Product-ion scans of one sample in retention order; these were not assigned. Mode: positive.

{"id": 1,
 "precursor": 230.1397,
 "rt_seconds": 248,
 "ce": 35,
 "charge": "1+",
 "peak_list": [[58.066, 4], [124.087, 6], [148.087, 10], [230.140, 100]]}

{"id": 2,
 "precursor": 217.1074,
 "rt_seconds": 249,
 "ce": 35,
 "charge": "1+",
 "peak_list": [[111.045, 43], [129.055, 14], [155.070, 76], [173.081, 66], [217.106, 100]]}

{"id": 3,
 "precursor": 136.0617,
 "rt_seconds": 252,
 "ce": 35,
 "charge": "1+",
 "peak_list": [[91.054, 4], [95.061, 100], [136.062, 84]]}

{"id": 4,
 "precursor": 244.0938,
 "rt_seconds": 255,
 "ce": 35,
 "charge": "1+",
 "peak_list": [[59.009, 63], [97.101, 68], [108.003, 82], [180.176, 100], [207.918, 75]]}

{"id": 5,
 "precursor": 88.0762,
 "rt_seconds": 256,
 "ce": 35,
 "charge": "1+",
 "peak_list": [[70.066, 16], [88.076, 100]]}

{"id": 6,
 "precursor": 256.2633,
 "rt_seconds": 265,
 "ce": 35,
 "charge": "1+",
 "peak_list": [[89.060, 100], [112.907, 18], [113.060, 19], [124.123, 20], [133.086, 41], [256.262, 34]]}

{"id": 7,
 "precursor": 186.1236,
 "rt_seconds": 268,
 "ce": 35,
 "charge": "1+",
 "peak_list": [[81.070, 1], [121.966, 1], [123.117, 1], [140.118, 1], [144.982, 1], [151.075, 1], [168.101, 1], [170.118, 1], [181.947, 1], [186.124, 100]]}

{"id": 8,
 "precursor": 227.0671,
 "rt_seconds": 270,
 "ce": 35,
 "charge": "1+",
 "peak_list": [[53.905, 18], [57.070, 17], [81.071, 41], [110.135, 22], [149.020, 19], [186.222, 73], [209.129, 28], [210.185, 100]]}

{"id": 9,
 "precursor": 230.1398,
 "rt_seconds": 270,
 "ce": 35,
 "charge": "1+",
 "peak_list": [[52.018, 4], [52.900, 5], [89.901, 4], [148.087, 5], [209.249, 5], [230.140, 100]]}

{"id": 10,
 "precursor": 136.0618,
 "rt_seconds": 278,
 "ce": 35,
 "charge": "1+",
 "peak_list": [[91.055, 4], [95.061, 100], [119.037, 2], [136.062, 85]]}

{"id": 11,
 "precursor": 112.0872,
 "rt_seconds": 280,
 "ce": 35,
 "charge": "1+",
 "peak_list": [[95.061, 100], [112.087, 3]]}

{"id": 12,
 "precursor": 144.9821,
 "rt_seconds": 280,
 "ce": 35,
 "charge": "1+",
 "peak_list": [[52.927, 2], [56.967, 2], [62.930, 10], [81.071, 5], [86.061, 12], [100.076, 6], [103.956, 6], [104.071, 18], [121.966, 100], [144.982, 34]]}

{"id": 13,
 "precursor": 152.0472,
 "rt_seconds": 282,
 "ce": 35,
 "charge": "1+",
 "peak_list": [[58.066, 12], [59.074, 11], [111.056, 1], [134.060, 2], [134.097, 1], [135.055, 1], [152.047, 100]]}

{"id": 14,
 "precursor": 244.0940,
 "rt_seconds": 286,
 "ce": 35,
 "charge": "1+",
 "peak_list": [[50.489, 69], [51.407, 56], [51.751, 68], [58.709, 66], [67.496, 72], [82.522, 76], [94.495, 78], [140.053, 81], [140.734, 95], [172.487, 90], [194.703, 100]]}

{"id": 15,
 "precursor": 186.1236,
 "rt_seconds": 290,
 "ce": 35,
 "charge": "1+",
 "peak_list": [[67.055, 1], [81.070, 2], [121.966, 1], [123.080, 1], [123.117, 1], [140.118, 1], [144.981, 1], [151.075, 1], [170.118, 1], [186.124, 100]]}

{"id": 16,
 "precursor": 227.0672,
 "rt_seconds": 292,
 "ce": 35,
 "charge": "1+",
 "peak_list": [[51.913, 24], [57.021, 20], [81.070, 29], [95.086, 45], [104.862, 27], [106.082, 26], [209.130, 58], [210.186, 100]]}

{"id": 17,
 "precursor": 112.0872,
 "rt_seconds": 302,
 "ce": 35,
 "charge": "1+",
 "peak_list": [[95.061, 100], [112.087, 3]]}

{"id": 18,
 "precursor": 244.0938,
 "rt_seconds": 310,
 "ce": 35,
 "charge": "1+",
 "peak_list": [[53.976, 62], [138.901, 79], [226.180, 100], [231.166, 81]]}

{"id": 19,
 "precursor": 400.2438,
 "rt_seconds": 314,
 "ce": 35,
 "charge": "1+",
 "peak_list": [[145.086, 9], [170.086, 6], [193.134, 100], [243.800, 6], [313.175, 9], [365.206, 7]]}

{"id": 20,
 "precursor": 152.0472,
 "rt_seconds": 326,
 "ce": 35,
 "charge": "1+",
 "peak_list": [[58.066, 10], [59.074, 9], [111.056, 2], [111.067, 1], [124.087, 1], [134.060, 1], [134.097, 1], [135.056, 1], [152.047, 100]]}

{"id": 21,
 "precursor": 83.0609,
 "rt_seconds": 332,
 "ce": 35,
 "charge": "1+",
 "peak_list": [[63.461, 10], [66.829, 7], [72.023, 8], [83.061, 100]]}

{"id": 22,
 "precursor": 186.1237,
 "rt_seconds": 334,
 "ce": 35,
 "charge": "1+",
 "peak_list": [[81.070, 2], [99.006, 1], [121.966, 2], [123.081, 1], [123.117, 1], [124.113, 1], [140.118, 2], [151.076, 1], [151.112, 1], [153.950, 1], [170.118, 2], [174.216, 1], [186.124, 100]]}

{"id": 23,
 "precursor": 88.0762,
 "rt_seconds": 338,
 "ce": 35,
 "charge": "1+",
 "peak_list": [[70.066, 18], [71.074, 1], [88.076, 100]]}

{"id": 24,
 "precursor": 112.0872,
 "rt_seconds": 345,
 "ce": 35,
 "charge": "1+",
 "peak_list": [[95.061, 100], [112.087, 4]]}

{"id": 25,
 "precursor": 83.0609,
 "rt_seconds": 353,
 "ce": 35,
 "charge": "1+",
 "peak_list": [[51.268, 9], [52.456, 9], [54.217, 8], [56.852, 8], [71.497, 9], [77.632, 10], [83.061, 100]]}

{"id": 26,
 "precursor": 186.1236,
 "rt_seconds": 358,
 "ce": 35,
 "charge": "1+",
 "peak_list": [[62.930, 1], [81.070, 1], [121.966, 2], [123.081, 1], [123.117, 2], [124.113, 1], [140.118, 1], [151.075, 1], [168.102, 1], [169.134, 1], [170.118, 2], [170.925, 1], [176.802, 1], [186.124, 100]]}

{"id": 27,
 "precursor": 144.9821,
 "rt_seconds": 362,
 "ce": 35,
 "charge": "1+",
 "peak_list": [[62.930, 7], [77.928, 2], [81.071, 5], [85.040, 6], [86.061, 13], [100.077, 7], [103.956, 8], [104.071, 17], [121.966, 100], [144.982, 36]]}

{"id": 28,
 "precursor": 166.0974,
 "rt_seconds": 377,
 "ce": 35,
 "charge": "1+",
 "peak_list": [[76.883, 3], [102.022, 19], [118.086, 5], [120.033, 10], [124.087, 100], [125.038, 5], [125.071, 15], [138.932, 3], [141.091, 4], [148.076, 9], [151.011, 4], [166.098, 32]]}

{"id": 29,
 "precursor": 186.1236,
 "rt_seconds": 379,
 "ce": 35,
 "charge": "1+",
 "peak_list": [[67.055, 1], [69.045, 1], [81.071, 2], [85.065, 1], [121.966, 2], [123.081, 1], [123.117, 1], [140.118, 2], [144.982, 1], [151.076, 1], [186.124, 100]]}

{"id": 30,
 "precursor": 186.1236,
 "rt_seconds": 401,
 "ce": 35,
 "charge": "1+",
 "peak_list": [[52.909, 1], [67.055, 1], [81.071, 1], [121.967, 3], [123.080, 1], [123.117, 2], [140.118, 2], [144.982, 1], [151.076, 1], [168.195, 1], [186.124, 100]]}

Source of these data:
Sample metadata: a blank or control run
Repository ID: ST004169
